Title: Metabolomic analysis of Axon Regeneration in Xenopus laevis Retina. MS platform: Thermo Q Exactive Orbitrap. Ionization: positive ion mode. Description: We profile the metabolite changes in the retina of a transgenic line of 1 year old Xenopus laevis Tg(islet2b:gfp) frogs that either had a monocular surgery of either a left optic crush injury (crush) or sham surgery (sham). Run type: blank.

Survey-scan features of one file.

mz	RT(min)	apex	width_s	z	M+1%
102.1280	13.91	6.9e5	5	1	5
83.0609	13.91	3.7e5	4	-	-
88.1126	13.91	2.4e5	4	-	-
95.0608	13.91	1.7e5	4	-	-
86.0969	13.91	1.6e5	4	-	-
81.0453	13.91	1.3e5	4	-	-
79.9903	13.91	1.1e5	4	-	-
123.0792	13.91	9.5e4	4	-	-
100.1124	13.91	7.7e4	4	-	-
97.0764	13.91	6.8e4	4	-	-
90.0918	13.91	6.4e4	4	-	-
88.0762	13.91	4.3e4	5	-	-
101.1077	13.91	4.0e4	3	-	-
99.0920	13.91	3.9e4	3	-	-
215.1252	13.96	8.4e5	10	-	-
147.9835	13.96	3.6e4	13	-	-
603.2398	13.99	1.0e5	10	-	-
630.2677	13.99	9.0e4	10	1	57
364.3414	13.99	7.6e4	6	1	22
294.2269	13.99	4.3e4	11	-	-
378.3570	13.99	3.6e4	10	-	-
351.3291	13.99	3.2e4	20	-	-
353.1850	14.01	8.2e5	10	-	-
277.0773	14.01	2.6e5	6	-	-
337.1457	14.01	2.5e5	7	1	18
222.1697	14.01	2.2e5	6	-	-
250.2009	14.01	1.3e5	6	-	-
208.0390	14.01	1.3e5	5	-	-
167.0126	14.01	1.2e5	5	-	-
217.0774	14.01	1.1e5	6	-	-
151.0350	14.01	1.0e5	6	-	-
210.1697	14.01	9.3e4	7	-	-
195.1225	14.01	8.4e4	7	-	-
252.1882	14.01	8.2e4	11	-	-
224.1853	14.01	8.1e4	7	-	-
193.1432	14.01	7.7e4	11	-	-
193.1333	14.01	7.1e4	18	-	-
231.0989	14.01	6.4e4	11	-	-
182.1385	14.01	6.3e4	7	-	-
405.2083	14.01	6.0e4	6	-	-
171.1489	14.01	5.9e4	6	-	-
165.1119	14.01	5.5e4	6	-	-
233.1743	14.01	5.1e4	14	-	-
293.1083	14.01	4.7e4	6	-	-
421.0473	14.01	4.0e4	14	-	-
278.2321	14.01	3.7e4	10	-	-
171.0989	14.01	3.5e4	10	-	-
226.1645	14.01	3.3e4	19	-	-
238.2009	14.01	2.6e4	11	-	-
223.1536	14.01	2.6e4	10	-	-
419.2759	14.01	2.3e4	9	-	-
352.1925	14.01	2.3e4	17	-	-
113.1075	14.02	1.0e6	7	-	-
331.2084	14.02	9.3e5	6	1	16
279.0844	14.02	8.9e5	7	1	16
301.0745	14.02	7.0e5	3	1	20
313.1978	14.02	6.8e5	10	1	16
127.1229	14.02	6.0e5	5	1	6
217.1043	14.02	4.0e5	4	1	8
167.1540	14.02	3.8e5	4	1	9
332.3305	14.02	3.3e5	14	-	-
305.1564	14.02	3.3e5	10	1	12
261.1304	14.02	3.1e5	7	1	12
371.0915	14.02	2.9e5	10	1	23
349.1825	14.02	2.0e5	9	1	14
304.2992	14.02	1.9e5	14	1	26
173.0782	14.02	1.8e5	6	-	-
278.5683	14.02	1.6e5	4	-	-
256.2994	14.02	1.4e5	11	1	18
341.2655	14.02	1.3e5	7	1	19
86.0969	14.02	1.2e5	4	-	-
289.1406	14.02	1.2e5	8	1	16
271.1510	14.02	1.1e5	11	-	-
216.1284	14.02	1.1e5	8	-	-
229.1407	14.02	1.1e5	7	-	-
155.1176	14.02	1.1e5	4	-	-
259.1512	14.02	1.1e5	7	-	-
255.1562	14.02	1.1e5	7	-	-
298.3099	14.02	1.1e5	12	1	19
187.0938	14.02	1.0e5	7	-	-
213.1094	14.02	1.0e5	7	-	-
327.2500	14.02	9.9e4	7	-	-
479.0948	14.02	9.4e4	14	1	35
315.1772	14.02	7.7e4	10	-	-
201.1094	14.02	6.7e4	10	-	-
295.0782	14.02	6.2e4	7	-	-
355.2811	14.02	6.1e4	13	-	-
257.1355	14.02	6.1e4	8	-	-
226.9510	14.02	6.0e4	9	-	-
148.9931	14.02	5.6e4	7	-	-
293.0447	14.02	5.4e4	10	-	-
339.1288	14.02	5.3e4	7	-	-
282.3150	14.02	5.2e4	7	-	-
146.1172	14.02	5.1e4	7	-	-
300.3255	14.02	4.7e4	12	-	-
449.2863	14.02	4.6e4	7	-	-
339.1196	14.02	4.6e4	14	-	-
184.1441	14.02	4.5e4	7	-	-
231.1199	14.02	4.4e4	10	-	-
457.2762	14.02	4.4e4	10	-	-
385.2916	14.02	4.2e4	10	-	-
463.3019	14.02	4.2e4	14	1	31
132.1018	14.02	4.1e4	10	-	-
136.1119	14.02	4.1e4	12	-	-
158.9637	14.02	3.9e4	7	-	-
233.0781	14.02	3.9e4	11	-	-
227.1250	14.02	3.8e4	7	-	-
355.1145	14.02	3.8e4	9	-	-
641.3650	14.02	3.8e4	10	-	-
215.0981	14.02	3.7e4	4	-	-
117.1023	14.02	3.6e4	10	-	-
132.0031	14.02	3.5e4	10	-	-
118.0863	14.02	3.5e4	11	-	-
346.3097	14.02	3.4e4	21	-	-
312.3618	14.02	2.9e4	7	-	-
399.3073	14.02	2.8e4	10	-	-
264.0881	14.02	2.7e4	10	-	-
268.2055	14.02	2.6e4	8	-	-
229.1043	14.02	2.6e4	10	-	-
457.1318	14.02	2.6e4	10	-	-
857.2460	14.02	2.6e4	10	1	71
509.2865	14.02	2.3e4	10	-	-
228.2682	14.02	2.2e4	10	-	-
293.0988	14.02	2.2e4	9	-	-
243.1198	14.02	2.2e4	16	-	-
523.3022	14.02	2.1e4	14	-	-
128.1433	14.02	2.1e4	20	-	-
620.4357	14.04	1.4e5	9	1	48
393.2086	14.04	1.2e5	9	-	-
371.2396	14.04	1.1e5	6	1	35
389.2500	14.04	7.7e4	5	-	-
493.3125	14.04	6.0e4	10	1	27
437.2349	14.04	6.0e4	10	-	-
551.3544	14.04	5.9e4	10	1	32
595.3806	14.04	5.7e4	9	1	29
537.3387	14.04	5.6e4	9	1	33
581.3649	14.04	5.0e4	9	-	-
550.6274	14.04	4.5e4	5	1	34
183.1853	14.04	3.9e4	12	-	-
329.1928	14.04	3.9e4	14	-	-
683.4329	14.04	3.7e4	8	-	-
625.3911	14.04	3.5e4	9	1	65
496.4198	14.04	3.1e4	9	-	-
373.2190	14.04	3.1e4	9	-	-
317.1929	14.04	2.9e4	10	-	-
416.2845	14.04	2.8e4	9	-	-
669.4169	14.04	2.7e4	7	-	-
600.4672	14.04	2.2e4	14	-	-
83.0609	14.06	4.4e5	7	-	-
602.2362	14.06	2.9e5	4	-	-
590.4252	14.06	2.4e5	8	-	-
634.4514	14.06	2.0e5	8	1	35
460.2755	14.06	1.7e5	8	1	32
532.3833	14.06	1.6e5	8	-	-
678.4776	14.06	1.6e5	8	1	34
664.4619	14.06	1.1e5	8	1	35
507.3284	14.06	9.0e4	9	1	25
488.3572	14.06	9.0e4	14	-	-
708.4880	14.06	8.2e4	5	1	42
766.5299	14.06	7.3e4	4	1	32
547.4025	14.06	6.7e4	8	-	-
474.2911	14.06	6.6e4	7	1	32
115.1231	14.06	6.1e4	5	-	-
526.4304	14.06	6.0e4	5	-	-
639.4066	14.06	6.0e4	6	1	41
355.2876	14.06	5.4e4	8	-	-
577.4131	14.06	5.0e4	8	-	-
367.2876	14.06	4.9e4	5	-	-
512.4149	14.06	4.8e4	8	-	-
468.3887	14.06	4.8e4	8	1	28
503.3762	14.06	4.7e4	8	-	-
570.4565	14.06	4.6e4	5	-	-
723.5072	14.06	4.6e4	7	-	-
540.4461	14.06	4.4e4	6	-	-
530.4045	14.06	4.3e4	9	-	-
452.3937	14.06	4.3e4	7	-	-
394.3156	14.06	4.0e4	8	-	-
614.4827	14.06	4.0e4	7	-	-
752.5142	14.06	4.0e4	7	1	46
520.3319	14.06	3.7e4	8	-	-
510.4360	14.06	3.4e4	8	-	-
920.2295	14.06	3.4e4	8	1	86
560.4146	14.06	3.3e4	7	-	-
466.4097	14.06	3.2e4	6	-	-
556.4409	14.06	3.2e4	8	-	-
584.4726	14.06	3.1e4	8	-	-
604.4405	14.06	2.9e4	8	-	-
413.3228	14.06	2.6e4	3	-	-
487.3596	14.06	2.3e4	15	-	-
727.4591	14.06	2.1e4	8	-	-
178.1223	14.08	3.0e4	15	-	-
252.1880	14.09	1.2e5	8	-	-
225.0289	14.09	4.4e4	11	-	-
129.1021	14.09	3.9e4	15	-	-
126.1106	14.09	3.1e4	18	-	-
352.1703	14.09	2.5e4	29	-	-
156.1574	14.09	2.3e4	12	-	-
251.1846	14.14	9.8e5	7	-	-
301.0744	14.14	6.4e5	4	1	20
278.0664	14.14	4.7e5	4	-	-
167.0123	14.14	3.0e5	4	-	-
151.0349	14.14	2.0e5	4	-	-
217.0772	14.14	1.4e5	7	-	-
141.1383	14.14	1.3e5	4	-	-
213.1092	14.14	9.8e4	4	-	-
181.9878	14.14	9.6e4	4	-	-
187.0937	14.14	9.0e4	7	-	-
245.1354	14.14	8.7e4	15	-	-
279.0649	14.14	6.9e4	4	-	-
141.1019	14.14	5.0e4	12	-	-
116.1071	14.14	4.8e4	19	-	-
118.1227	14.14	4.6e4	7	-	-
237.1690	14.14	3.9e4	4	-	-
116.1434	14.14	3.5e4	13	-	-
169.1332	14.14	3.4e4	15	-	-
425.2863	14.14	3.1e4	19	-	-
305.2677	14.14	2.7e4	13	-	-
273.1589	14.14	2.2e4	19	-	-
95.0608	14.21	1.6e5	6	-	-
97.0764	14.21	6.9e4	5	-	-
105.1106	14.21	5.4e4	10	-	-
75.0940	14.21	2.4e4	12	-	-
85.0765	14.21	2.1e4	8	-	-
102.1280	14.22	6.8e5	9	-	-
88.1126	14.22	1.7e5	6	-	-
86.0969	14.22	1.1e5	6	-	-
308.2425	14.24	1.0e6	8	1	17
296.2427	14.24	7.2e5	4	1	15
326.2530	14.24	5.2e5	9	1	15
268.2114	14.24	5.2e5	4	1	11
278.0666	14.24	4.5e5	7	2	38
602.2363	14.24	4.0e5	6	1	40
344.2272	14.24	3.7e5	9	1	16
277.0772	14.24	3.7e5	7	-	-
222.1696	14.24	3.4e5	7	-	-
300.2011	14.24	3.4e5	9	-	-
354.2843	14.24	2.8e5	10	-	-
337.1457	14.24	2.7e5	7	1	22
388.2532	14.24	2.4e5	12	1	21
79.9903	14.24	2.1e5	4	-	-
336.3102	14.24	2.1e5	4	1	17
495.0895	14.24	2.1e5	12	-	-
250.2009	14.24	2.0e5	4	1	13
322.2947	14.24	2.0e5	5	-	-
81.0453	14.24	2.0e5	6	-	-
208.0391	14.24	1.8e5	4	-	-
342.1013	14.24	1.8e5	8	1	21
350.3259	14.24	1.8e5	4	-	-
256.1749	14.24	1.8e5	9	-	-
240.1801	14.24	1.8e5	9	-	-
350.1661	14.24	1.7e5	9	-	-
217.0773	14.24	1.7e5	7	1	17
322.1350	14.24	1.7e5	4	1	23
224.1853	14.24	1.5e5	4	-	-
380.2130	14.24	1.5e5	9	1	27
123.0791	14.24	1.5e5	9	-	-
284.2062	14.24	1.5e5	9	-	-
630.2677	14.24	1.4e5	8	1	43
511.0846	14.24	1.2e5	9	1	34
432.2795	14.24	1.2e5	12	1	18
328.2323	14.24	1.2e5	9	-	-
182.1385	14.24	1.0e5	4	-	-
212.1489	14.24	1.0e5	9	-	-
364.3414	14.24	1.0e5	4	1	24
341.2655	14.24	9.6e4	8	-	-
458.3466	14.24	9.3e4	12	1	18
408.2442	14.24	9.1e4	12	1	21
555.1628	14.24	9.0e4	7	1	42
100.1124	14.24	8.9e4	9	-	-
380.3363	14.24	8.8e4	12	1	17
90.0918	14.24	8.6e4	9	-	-
338.1662	14.24	8.6e4	4	-	-
355.1238	14.24	8.0e4	9	-	-
254.1958	14.24	7.8e4	6	-	-
394.3519	14.24	7.1e4	9	1	15
403.1926	14.24	7.1e4	12	-	-
405.2084	14.24	7.1e4	5	-	-
476.3057	14.24	6.9e4	9	-	-
408.3676	14.24	6.6e4	10	1	22
551.2525	14.24	6.3e4	6	1	39
282.2270	14.24	6.2e4	8	-	-
452.3210	14.24	6.2e4	9	-	-
372.2585	14.24	6.1e4	7	-	-
337.2770	14.24	5.6e4	11	-	-
378.1973	14.24	5.6e4	9	-	-
252.2164	14.24	5.6e4	7	-	-
226.0117	14.24	5.4e4	7	-	-
252.1802	14.24	5.0e4	4	-	-
366.3208	14.24	5.0e4	7	-	-
392.2129	14.24	4.9e4	8	-	-
88.0761	14.24	4.9e4	8	-	-
232.0488	14.24	4.8e4	9	-	-
101.1076	14.24	4.8e4	9	-	-
266.1957	14.24	4.8e4	10	-	-
366.1974	14.24	4.8e4	8	-	-
310.2218	14.24	4.7e4	10	-	-
290.1662	14.24	4.7e4	23	-	-
223.0145	14.24	4.6e4	5	-	-
422.3832	14.24	4.5e4	10	-	-
705.1342	14.24	4.4e4	9	-	-
527.0796	14.24	4.4e4	8	-	-
571.1211	14.24	4.1e4	7	1	33
444.3309	14.24	4.0e4	27	-	-
97.0400	14.24	4.0e4	12	-	-
262.1348	14.24	3.8e4	8	-	-
82.0531	14.24	3.7e4	6	-	-
310.2581	14.24	3.6e4	12	-	-
368.2636	14.24	3.4e4	11	-	-
368.1767	14.24	3.3e4	11	-	-
196.1541	14.24	3.2e4	7	-	-
414.3205	14.24	3.2e4	8	-	-
208.1540	14.24	3.0e4	10	-	-
428.2130	14.24	2.8e4	20	-	-
810.5561	14.24	2.7e4	12	-	-
600.2206	14.24	2.6e4	10	-	-
529.2705	14.24	2.5e4	14	-	-
489.3606	14.24	2.5e4	12	-	-
400.1819	14.24	2.4e4	7	-	-
406.0560	14.24	2.4e4	9	-	-
420.3312	14.24	2.4e4	9	-	-
633.2094	14.24	2.4e4	8	-	-
442.3521	14.24	2.3e4	4	-	-
307.0782	14.24	2.2e4	8	-	-
394.2120	14.24	2.2e4	12	-	-
463.1178	14.24	2.1e4	7	-	-
590.4251	14.26	2.0e5	11	1	35
634.4513	14.26	1.8e5	12	-	-
366.2843	14.26	1.8e5	11	-	-
460.2754	14.26	1.5e5	11	1	28
722.5037	14.26	8.6e4	12	-	-
570.4565	14.26	5.7e4	4	-	-
679.4810	14.26	5.3e4	10	-	-
482.4043	14.26	5.1e4	10	-	-
766.5299	14.26	5.1e4	12	1	37
474.2912	14.26	5.1e4	8	-	-
512.4148	14.26	5.0e4	11	-	-
526.4304	14.26	4.9e4	11	-	-
496.4198	14.26	4.8e4	4	-	-
468.3886	14.26	4.4e4	12	-	-
614.4830	14.26	3.9e4	9	-	-
556.4410	14.26	3.8e4	11	-	-
394.3157	14.26	3.6e4	10	-	-
87.0922	14.26	3.3e4	6	-	-
540.4459	14.26	3.2e4	11	-	-
510.4358	14.26	3.2e4	5	-	-
600.4671	14.26	3.0e4	6	-	-
560.4147	14.26	2.7e4	7	-	-
486.3779	14.26	2.3e4	22	-	-
466.4096	14.26	2.2e4	12	-	-
554.4618	14.26	2.2e4	9	-	-
628.4985	14.26	2.1e4	10	-	-
215.1250	14.29	8.3e5	8	-	-
301.0744	14.29	6.2e5	4	1	18
127.1228	14.29	5.9e5	4	-	-
125.1073	14.29	4.9e5	9	-	-
291.2158	14.29	3.5e5	4	-	-
167.0124	14.29	3.3e5	4	-	-
309.2264	14.29	3.1e5	6	1	15
151.0349	14.29	2.5e5	4	1	12
174.1850	14.29	1.5e5	8	-	-
141.1384	14.29	1.2e5	8	-	-
181.9879	14.29	1.2e5	7	-	-
195.1224	14.29	1.1e5	7	-	-
255.1562	14.29	9.9e4	7	-	-
229.1406	14.29	8.2e4	7	-	-
319.2835	14.29	5.4e4	5	-	-
141.1019	14.29	4.8e4	4	-	-
117.1387	14.29	4.8e4	13	-	-
226.9509	14.29	4.2e4	4	-	-
283.1743	14.29	3.2e4	7	-	-
305.2677	14.29	3.0e4	6	-	-
144.9820	14.35	6.7e5	4	-	-
215.1251	14.35	4.6e5	5	-	-
113.1075	14.37	6.4e5	4	-	-
114.0663	14.39	3.2e4	25	-	-
301.0743	14.40	9.0e5	4	1	19
127.1228	14.40	8.4e5	4	1	7
278.0664	14.40	7.9e5	4	2	35
111.0918	14.40	7.3e5	4	1	6
125.1072	14.40	7.1e5	4	1	7
291.2155	14.40	6.2e5	4	1	15
277.0772	14.40	5.0e5	7	1	19
217.1041	14.40	4.7e5	4	-	-
309.2261	14.40	4.6e5	4	1	13
274.1699	14.40	4.5e5	7	1	5
167.1539	14.40	3.8e5	4	1	8
151.0350	14.40	3.4e5	7	1	12
155.1539	14.40	3.4e5	4	-	-
261.1302	14.40	3.2e5	4	-	-
167.0125	14.40	3.0e5	6	-	-
173.0781	14.40	2.8e5	4	-	-
337.1456	14.40	2.7e5	10	-	-
139.1227	14.40	2.3e5	4	-	-
174.1849	14.40	2.2e5	4	-	-
217.0773	14.40	2.1e5	8	1	13
114.1107	14.40	1.8e5	4	-	-
181.9879	14.40	1.7e5	9	-	-
141.1383	14.40	1.6e5	4	-	-
195.1224	14.40	1.5e5	7	-	-
289.1404	14.40	1.5e5	8	-	-
